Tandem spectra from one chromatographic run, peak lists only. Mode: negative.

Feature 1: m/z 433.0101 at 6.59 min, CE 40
#Peak m/z	Abundance
220.0727	56
240.9882	56
264.9891	33
268.9844	33
276.9884	39
278.9863	28
284.9721	84
288.9900	42
302.9862	33
306.9774	42
308.9967	41
312.9899	28
324.9922	34
332.9951	28
352.9802	100
372.9867	79
392.9843	92
412.9980	70

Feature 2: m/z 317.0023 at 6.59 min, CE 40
#Peak m/z	Abundance
112.9845	100
180.9722	9
228.9883	6
256.9817	7
266.9858	7
276.9887	8
296.9965	9

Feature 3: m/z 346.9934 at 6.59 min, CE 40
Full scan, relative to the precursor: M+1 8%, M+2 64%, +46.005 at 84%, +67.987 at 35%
#Peak m/z	Abundance
68.9942	7
116.9939	7
190.9899	10
217.8538	11
217.8807	20
222.9962	7
238.9924	12
240.9886	34
256.9817	6
258.9982	13
266.9863	11
276.9875	9
278.9836	32
286.9902	15
298.9913	11
306.9776	76
326.9837	57
346.9904	100

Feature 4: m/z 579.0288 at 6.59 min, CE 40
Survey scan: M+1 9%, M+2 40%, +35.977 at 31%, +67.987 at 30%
#Peak m/z	Abundance
78.9580	21
92.9944	23
102.9556	47
112.9839	34
218.0762	100
218.1027	34
288.9903	27
306.9190	23
308.9948	22
315.0041	21
324.9891	27
326.9871	47
346.9933	25
354.9781	29
374.9896	47
394.9914	24
414.9902	21
435.0016	35

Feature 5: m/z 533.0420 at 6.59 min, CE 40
#Peak m/z	Abundance
217.9310	100
288.9885	53
290.9872	25
295.2640	33
296.2673	99
297.2687	38
302.9862	31
308.9931	53
329.0020	58
340.9841	35
349.0068	35
368.9766	28
369.0159	27
388.9834	26
432.9926	25
464.2860	34
465.2905	25
472.9985	29

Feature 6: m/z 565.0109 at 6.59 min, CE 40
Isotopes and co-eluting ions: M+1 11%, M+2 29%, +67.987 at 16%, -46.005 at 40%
#Peak m/z	Abundance
219.0262	100
252.9873	21
288.9897	22
300.9897	45
302.9860	34
314.9867	52
320.9954	77
341.0026	75
350.9863	26
352.9832	50
361.0073	53
380.9738	39
381.0196	28
400.9776	22
401.0273	25
420.9874	31
440.9965	28
545.0041	29

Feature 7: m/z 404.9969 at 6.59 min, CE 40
#Peak m/z	Abundance
200.8795	23
217.8993	24
217.9261	29
240.9888	46
254.9863	18
260.9944	33
276.9878	26
278.9839	26
281.0024	39
296.9943	19
304.9822	30
316.9814	21
324.9875	48
337.1637	19
344.9886	33
364.9825	70
384.9920	56
404.9930	100

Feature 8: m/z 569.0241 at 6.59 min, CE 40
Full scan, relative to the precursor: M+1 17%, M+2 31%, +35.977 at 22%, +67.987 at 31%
#Peak m/z	Abundance
68.9944	14
264.9887	21
290.9865	21
300.9913	14
314.9865	48
334.9917	15
364.9821	100
384.9905	63
400.9838	14
404.9947	41
425.0024	56
428.9861	14
445.0106	16
468.9927	18
488.9937	21
508.9941	18
529.0071	31
549.0082	19

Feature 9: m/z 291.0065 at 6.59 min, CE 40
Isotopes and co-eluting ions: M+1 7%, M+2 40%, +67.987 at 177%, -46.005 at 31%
#Peak m/z	Abundance
92.9948	20
112.9847	17
116.9948	15
154.9917	48
162.9979	30
164.9956	15
166.9921	27
186.9983	36
202.9920	53
204.9887	78
207.0054	17
223.0003	43
230.9854	36
240.9886	50
242.9872	18
250.9931	100
270.9803	58
271.0024	58

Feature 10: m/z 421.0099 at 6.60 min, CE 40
#Peak m/z	Abundance
78.9578	11
148.9559	7
152.9948	15
219.8294	9
253.2171	100
264.9873	11
266.9844	10
290.9872	8
292.9821	10
300.9884	9
314.9832	11
316.9817	10
320.9929	11
340.9793	26
352.9810	10
360.9897	16
380.9802	21
400.9882	21

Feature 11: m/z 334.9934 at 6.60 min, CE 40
#Peak m/z	Abundance
108.9893	14
115.9195	27
130.9431	32
178.9918	13
216.9884	14
218.9872	16
219.8033	11
223.1125	34
226.9919	17
228.9887	41
244.9829	15
246.9988	15
266.9847	63
267.1013	24
274.9918	18
294.9763	56
314.9845	91
334.9912	100

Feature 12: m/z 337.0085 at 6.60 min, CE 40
#Peak m/z	Abundance
116.9945	19
154.9913	19
169.1224	19
200.8811	17
204.9892	11
207.0994	21
219.2503	19
220.9836	14
228.9881	39
240.9883	19
248.9950	23
256.9805	25
266.9857	51
268.9810	25
276.9882	49
288.9882	15
296.9962	67
316.9867	100

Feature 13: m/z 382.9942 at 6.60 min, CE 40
#Peak m/z	Abundance
220.1994	21
226.9920	14
228.9881	19
246.9987	13
256.9836	18
262.9930	13
266.9855	26
274.9940	17
278.9809	17
282.9987	18
294.9833	15
302.9832	68
314.9833	35
316.9832	15
322.9906	58
342.9821	53
362.9871	60
382.9971	100

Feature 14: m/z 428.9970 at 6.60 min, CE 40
#Peak m/z	Abundance
68.9947	14
78.9579	12
252.9901	20
264.9897	17
284.9941	12
290.9866	19
300.9869	25
302.9842	30
318.9810	11
320.9941	11
322.9939	12
328.9879	22
340.9803	30
348.9892	26
368.9836	46
388.9853	53
408.9943	52
428.9994	100

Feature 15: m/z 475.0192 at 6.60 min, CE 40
#Peak m/z	Abundance
68.9943	22
92.9945	25
220.1012	93
239.1642	23
240.9881	26
252.9905	23
276.9905	25
290.9862	51
300.9897	30
302.9839	24
326.9879	55
338.9891	24
354.9828	44
374.9872	100
394.9927	66
414.9835	93
434.9957	59
454.9900	71

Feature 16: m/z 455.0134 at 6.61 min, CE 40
#Peak m/z	Abundance
78.9577	4
110.9841	4
113.0958	3
185.0208	4
269.2123	10
285.2068	6
287.2229	100
290.9860	4

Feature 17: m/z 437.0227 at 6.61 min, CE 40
#Peak m/z	Abundance
78.9579	35
241.1807	50
252.9876	76
266.9851	49
267.2319	46
268.2366	86
272.9954	66
288.9857	52
290.9852	47
293.0042	50
316.9868	34
326.9883	33
336.9871	49
356.9866	63
376.9816	100
396.9890	83
416.9879	89
418.9593	41

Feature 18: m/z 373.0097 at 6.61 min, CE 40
#Peak m/z	Abundance
154.9916	16
216.9886	28
218.1436	49
225.0063	18
228.9884	39
242.9862	15
248.9941	31
264.9883	59
266.9857	55
269.0016	19
284.9964	23
292.9821	51
302.9835	20
304.9858	27
312.9886	56
332.9936	58
352.9809	100
357.0143	34

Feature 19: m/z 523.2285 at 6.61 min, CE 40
#Peak m/z	Abundance
78.9579	9
112.9845	5
167.0112	6
185.0213	5
207.0039	5
269.2122	11
287.2229	100
290.9854	5
295.2643	12
302.9884	5
326.9868	4
376.9868	4
378.9756	11
398.9913	7
418.9891	5
442.9818	4
455.2414	78
483.0060	8

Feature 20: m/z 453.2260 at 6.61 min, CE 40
#Peak m/z	Abundance
110.9841	6
112.9844	100
171.1018	6
180.9725	18
217.9771	19
248.9602	37
276.9900	7
285.2071	55
324.9907	7
328.9798	10
348.9882	7
352.9827	11
364.9829	9
372.9897	10
392.9857	12
412.9851	10
432.9914	11
453.2260	34

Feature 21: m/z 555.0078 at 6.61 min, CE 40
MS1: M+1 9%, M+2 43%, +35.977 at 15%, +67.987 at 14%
#Peak m/z	Abundance
68.9943	38
92.9947	36
216.9899	34
228.9882	36
290.9868	42
302.9845	46
314.9861	45
338.9896	40
340.9833	64
346.9926	33
350.9930	34
390.9760	100
410.9889	59
451.0039	34
474.9931	36
495.0048	39
515.0176	58
534.9988	45

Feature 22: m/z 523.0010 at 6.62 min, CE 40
#Peak m/z	Abundance
78.9579	12
110.9839	7
112.9840	5
167.0103	6
219.9504	13
269.2131	8
285.2074	6
287.1868	5
287.2229	100
295.2644	13
302.9857	5
326.9858	7
328.9845	5
378.9771	14
398.9901	8
455.2409	77
482.9939	8
522.9996	18

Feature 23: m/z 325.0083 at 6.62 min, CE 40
#Peak m/z	Abundance
68.9946	10
92.9948	10
178.9928	12
183.0116	9
190.9922	8
214.9924	10
216.9889	20
218.8263	19
228.9889	18
240.9898	10
244.9837	12
245.0044	9
254.9868	10
256.9819	20
264.9880	71
276.9887	18
284.9963	39
304.9859	100

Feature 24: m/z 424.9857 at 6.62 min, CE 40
#Peak m/z	Abundance
68.9944	20
92.9945	17
227.2017	51
240.9888	23
256.2352	19
276.9856	31
278.9873	21
288.9890	22
290.9868	27
304.9868	21
316.9846	20
318.9812	28
324.9905	50
344.9951	42
356.9815	21
364.9799	100
384.9857	75
404.9931	76

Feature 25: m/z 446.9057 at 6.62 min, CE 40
#Peak m/z	Abundance
146.9603	47
174.9552	100
218.1128	39
242.9432	46
252.9893	16
283.0000	12
290.9837	21
298.9908	11
302.9866	12
318.9825	14
326.9907	13
338.9838	18
340.9857	12
346.9870	11
366.9831	21
386.9896	21
406.9974	17
426.9883	29

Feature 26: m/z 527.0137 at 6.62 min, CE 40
#Peak m/z	Abundance
152.9953	27
264.9889	33
283.0002	39
290.9866	38
314.9887	50
323.0105	25
342.9800	30
358.9993	27
362.9838	30
382.9913	28
402.9978	23
406.9940	24
426.9871	35
446.9913	25
466.9959	33
487.0075	51
507.0097	51
527.0087	100

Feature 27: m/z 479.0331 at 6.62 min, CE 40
#Peak m/z	Abundance
78.9583	37
206.8975	87
240.9883	33
262.9938	35
264.9903	37
274.8854	44
295.0012	49
302.9869	52
314.9876	54
326.9860	33
338.9875	50
350.9897	59
352.9846	53
378.9803	75
398.9942	63
418.9895	64
438.9972	67
458.9908	100

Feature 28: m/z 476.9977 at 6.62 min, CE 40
#Peak m/z	Abundance
78.9581	23
167.0110	26
217.8631	100
241.1813	23
264.9900	33
288.9910	17
290.9864	24
302.9866	23
326.9883	37
332.9967	18
356.9970	18
368.9836	19
376.9805	46
396.9880	52
409.2001	19
416.9852	47
436.9975	41
456.9897	42

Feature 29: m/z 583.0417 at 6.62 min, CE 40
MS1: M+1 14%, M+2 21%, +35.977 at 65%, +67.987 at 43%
#Peak m/z	Abundance
146.9604	35
174.9554	100
217.8399	22
217.8764	9
224.8674	9
242.9425	38
288.9896	14
300.9917	9
310.9319	24
326.9882	9
338.9846	38
340.9818	8
352.9832	13
358.9933	36
378.9986	25
399.0048	18
419.0122	9
563.0114	8

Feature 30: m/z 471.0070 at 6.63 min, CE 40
#Peak m/z	Abundance
68.9946	18
92.9943	20
115.9195	25
130.9432	40
198.9311	18
264.9892	20
276.9893	21
278.9849	21
314.9843	43
326.9890	28
342.9822	29
350.9855	23
370.9875	30
390.9793	75
410.9850	46
430.9899	50
451.0012	54
471.0032	100

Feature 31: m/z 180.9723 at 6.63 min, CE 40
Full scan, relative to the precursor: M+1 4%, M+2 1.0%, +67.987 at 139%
#Peak m/z	Abundance
68.9944	3
112.9844	100

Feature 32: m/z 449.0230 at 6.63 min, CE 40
#Peak m/z	Abundance
240.9892	38
252.9893	30
264.9884	65
281.2478	64
284.9960	52
290.9870	31
300.9912	38
302.9876	42
304.9999	43
320.9935	30
325.0076	30
328.9869	34
340.9813	49
348.9933	46
368.9830	53
388.9838	88
408.9898	82
428.9945	100

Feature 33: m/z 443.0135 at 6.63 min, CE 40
#Peak m/z	Abundance
102.9557	83
112.9840	30
238.9310	27
276.9884	21
288.9880	21
290.9854	33
314.9838	72
316.9837	21
322.9954	21
334.9913	21
338.9870	22
342.9793	70
352.9841	21
362.9835	53
374.9904	28
382.9866	55
402.9820	100
422.9931	82

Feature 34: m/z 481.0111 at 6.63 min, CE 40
#Peak m/z	Abundance
78.9580	27
217.8247	100
217.8510	28
252.9901	39
253.2176	34
276.9892	37
283.1912	36
290.9879	29
296.9958	46
312.9965	24
314.9882	33
317.0010	25
352.9840	27
380.9845	37
400.9836	53
420.9898	45
440.9935	46
460.9977	43

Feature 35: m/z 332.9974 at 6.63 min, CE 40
#Peak m/z	Abundance
112.9840	31
116.9945	24
140.9947	17
164.0832	18
178.9912	29
216.9881	62
217.8020	100
228.9881	26
233.0022	18
244.9832	31
252.9876	56
264.9878	92
266.9858	93
272.9980	75
284.9971	34
292.9789	90
304.9830	22
312.9919	91

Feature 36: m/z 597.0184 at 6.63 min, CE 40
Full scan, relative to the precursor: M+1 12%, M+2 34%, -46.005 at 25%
#Peak m/z	Abundance
152.9942	37
226.9920	34
290.9866	43
312.9901	88
314.9842	53
326.9854	74
332.9953	72
353.0014	88
364.9834	94
373.0079	90
384.9929	35
392.9777	68
412.9796	44
432.9854	57
452.9876	56
472.9984	35
496.9805	32
597.0146	100

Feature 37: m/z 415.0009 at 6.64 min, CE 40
#Peak m/z	Abundance
202.9917	24
238.9924	21
240.9883	52
250.9930	21
268.9844	32
271.0004	22
278.9867	29
286.9943	22
288.9910	24
290.9811	44
306.9834	39
314.9832	73
326.9847	61
328.9821	47
334.9892	64
354.9897	78
374.9861	100
394.9906	96

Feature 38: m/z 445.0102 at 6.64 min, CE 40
#Peak m/z	Abundance
104.9528	31
220.2098	34
240.9891	44
252.9899	31
268.9850	32
276.9909	36
288.9892	45
290.9864	40
300.9909	33
314.9870	35
316.9849	32
318.9821	39
324.9922	40
344.9949	39
364.9805	100
384.9883	72
404.9891	92
424.9905	96

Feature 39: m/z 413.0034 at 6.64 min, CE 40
#Peak m/z	Abundance
228.9895	17
240.9886	29
256.9841	17
264.9879	27
266.9875	15
276.9896	26
278.9852	22
288.9916	18
292.9846	21
302.9839	29
304.9861	18
306.9792	25
312.9877	34
324.9922	18
332.9951	34
352.9808	100
372.9878	70
392.9804	62

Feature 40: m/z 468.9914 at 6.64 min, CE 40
#Peak m/z	Abundance
219.1406	73
264.9889	70
266.9868	30
278.9872	27
284.9956	49
302.9862	23
305.0030	59
314.9877	25
316.9837	21
325.0063	31
344.9798	28
348.9931	24
368.9907	27
388.9841	42
408.9980	41
428.9815	50
448.9984	46
468.9978	100

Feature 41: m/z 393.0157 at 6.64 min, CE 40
#Peak m/z	Abundance
216.9895	17
229.0531	27
240.9888	17
256.9833	13
264.9878	42
266.9843	30
276.9893	19
278.9862	12
284.9969	26
292.9818	28
302.9833	25
304.9865	13
306.9791	21
312.9881	43
324.9910	15
332.9957	49
352.9801	100
372.9869	83

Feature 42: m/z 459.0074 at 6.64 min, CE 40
#Peak m/z	Abundance
264.9900	48
270.9996	32
292.9849	45
300.9882	34
302.9865	72
312.9888	31
330.9838	49
338.9839	83
350.9860	36
352.9841	54
354.9787	51
358.9876	52
374.9877	31
378.9882	84
390.9833	35
398.9878	91
418.9807	86
439.0012	100

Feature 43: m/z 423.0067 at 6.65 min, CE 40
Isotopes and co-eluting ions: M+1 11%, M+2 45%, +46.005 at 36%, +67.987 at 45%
#Peak m/z	Abundance
78.9578	28
218.2616	55
254.2200	48
255.2324	76
266.9869	31
274.9932	20
276.9907	24
278.9847	100
298.9917	62
314.9846	75
316.9848	22
318.9993	42
334.9902	21
342.9781	63
358.9936	22
362.9825	59
382.9900	64
402.9961	75

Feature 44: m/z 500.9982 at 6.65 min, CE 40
#Peak m/z	Abundance
240.9895	40
276.9873	64
290.9847	74
296.9956	76
317.0008	58
328.9819	27
337.0085	86
356.9785	52
357.0196	25
364.9826	28
376.9802	33
396.9893	30
400.9948	49
420.9865	38
440.9850	51
460.9954	43
480.9987	81
501.0030	100

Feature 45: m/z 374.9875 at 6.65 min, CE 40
#Peak m/z	Abundance
68.9946	10
79.9561	11
102.9555	41
218.2634	27
228.9893	12
240.9883	23
264.9873	13
266.9840	18
268.9826	13
274.9937	16
290.9871	9
304.9866	9
306.9839	16
314.9840	66
326.9871	11
334.9885	35
354.9874	66
374.9879	100

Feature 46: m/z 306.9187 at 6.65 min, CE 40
#Peak m/z	Abundance
92.9942	10
96.9586	8
102.9555	100
112.9840	10
154.9919	5
170.9438	6
190.9915	10
216.9886	21
218.2659	25
218.9874	11
226.9917	18
238.9917	14
240.9887	24
247.0006	22
258.9987	9
266.9839	81
278.9830	15
286.9904	45

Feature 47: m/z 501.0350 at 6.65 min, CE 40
#Peak m/z	Abundance
240.9881	32
276.9885	62
288.9876	29
290.9852	62
296.9947	100
317.0014	76
328.9833	39
337.0079	65
352.9860	29
356.9778	46
357.0157	41
376.9852	42
396.9879	28
400.9863	32
420.9925	39
440.9904	56
460.9876	64
481.0049	51

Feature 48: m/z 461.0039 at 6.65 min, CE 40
#Peak m/z	Abundance
216.9890	22
240.9891	37
264.9904	51
290.9871	32
292.9846	30
296.9948	26
302.9868	23
312.9930	22
314.9875	63
337.0037	21
340.9842	31
350.9890	32
352.9867	51
360.9934	47
380.9847	81
400.9830	97
420.9853	86
440.9894	100

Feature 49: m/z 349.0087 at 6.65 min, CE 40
#Peak m/z	Abundance
92.9946	8
202.9924	7
204.9896	7
214.9922	6
216.9891	13
238.9922	6
240.9878	33
252.9890	11
260.9943	7
268.9821	28
272.9970	5
278.9866	11
280.9854	14
282.9822	10
288.9877	51
300.9916	14
308.9959	49
328.9799	100

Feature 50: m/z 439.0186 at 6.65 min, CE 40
#Peak m/z	Abundance
78.9576	19
218.2781	60
241.1802	100
242.1842	40
264.9897	24
266.9865	21
288.9895	21
290.9866	22
302.9844	29
310.9928	18
314.9868	17
330.9830	27
338.9855	41
350.9887	26
358.9892	48
378.9791	64
398.9946	52
418.9895	50

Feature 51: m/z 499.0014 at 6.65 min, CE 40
#Peak m/z	Abundance
112.9842	24
218.2614	40
240.9889	26
264.9885	33
290.9854	36
301.2389	46
302.9862	29
314.9834	78
334.9921	49
350.9843	29
354.9961	41
374.9988	26
398.9886	30
418.9944	38
438.9915	41
459.0037	37
479.0004	46
499.0058	100

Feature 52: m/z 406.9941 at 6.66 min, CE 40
#Peak m/z	Abundance
78.9580	13
92.9948	15
152.9944	25
239.1652	18
252.9897	16
272.9968	12
276.9898	15
280.9856	13
290.9840	23
306.9818	14
316.9807	18
318.9783	26
326.9838	58
338.9887	13
346.9889	45
366.9780	72
386.9878	68
406.9899	100

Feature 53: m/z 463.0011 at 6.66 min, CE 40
#Peak m/z	Abundance
295.2641	100

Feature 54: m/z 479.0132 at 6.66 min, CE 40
#Peak m/z	Abundance
206.8972	73
219.2125	100
240.9885	36
264.9893	41
274.8842	38
274.9940	32
290.9859	31
302.9869	54
314.9873	61
330.9810	39
350.9870	48
352.9832	48
358.9872	36
378.9843	55
398.9909	63
418.9883	75
438.9972	51
458.9956	56

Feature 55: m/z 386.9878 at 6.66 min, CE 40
#Peak m/z	Abundance
216.9888	19
240.9860	24
243.0053	17
252.9888	17
266.9884	15
276.9900	15
278.9806	26
282.9799	16
286.9930	21
290.9861	28
298.9947	14
302.9863	14
306.9827	31
316.9840	20
318.9777	35
326.9832	76
346.9889	71
366.9871	100

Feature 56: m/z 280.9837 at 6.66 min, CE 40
#Peak m/z	Abundance
96.9587	10
116.9945	8
130.9915	4
166.9921	6
194.9868	6
200.9962	5
204.9884	13
212.9960	4
214.9928	4
216.9895	6
218.9697	7
218.9966	5
221.0031	6
232.9828	15
240.9882	54
252.9900	7
260.9990	32
280.9848	100

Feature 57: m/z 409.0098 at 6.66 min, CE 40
#Peak m/z	Abundance
78.9578	13
220.2542	21
241.1804	100
252.9893	15
280.9845	15
288.9893	11
290.9862	13
300.9875	20
302.9852	25
304.9814	50
308.9931	16
320.9940	14
324.9887	20
328.9824	27
340.9797	27
348.9883	21
368.9751	37
388.9825	46

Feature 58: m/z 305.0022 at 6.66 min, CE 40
#Peak m/z	Abundance
68.9946	14
92.9947	11
118.9656	10
146.9600	50
154.9916	16
174.9550	66
178.9912	24
190.9925	11
214.9929	10
216.9882	38
224.9972	9
228.9899	12
244.9814	39
254.9869	11
256.9815	19
264.9878	100
276.9895	12
284.9968	63

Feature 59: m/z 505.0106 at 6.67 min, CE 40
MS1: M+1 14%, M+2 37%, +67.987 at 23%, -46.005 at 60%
#Peak m/z	Abundance
68.9947	17
78.9577	22
152.9947	18
253.2171	28
267.2329	33
268.2374	19
288.9897	27
290.9857	56
336.9908	16
340.9818	100
360.9877	57
376.9869	22
380.9935	47
400.9985	18
424.9904	33
444.9956	33
464.9969	30
485.0052	32

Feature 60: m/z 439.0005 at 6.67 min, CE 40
#Peak m/z	Abundance
92.9943	13
221.2363	20
241.1802	76
242.1834	37
264.9893	24
266.9866	19
290.9876	19
302.9852	27
330.9833	18
338.9833	43
350.9885	23
352.9834	14
358.9851	39
378.9781	67
393.1234	12
398.9892	63
418.9954	45
439.0035	100

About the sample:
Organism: Edwardsiella tarda
Instrument: Agilent 6470A
Sample: time: 5 h; treatment: control (no arginine); material: Bacterial cells; medium: M9 minimal medium; strain: ATCC 15947; sample source: Wild-type
Study: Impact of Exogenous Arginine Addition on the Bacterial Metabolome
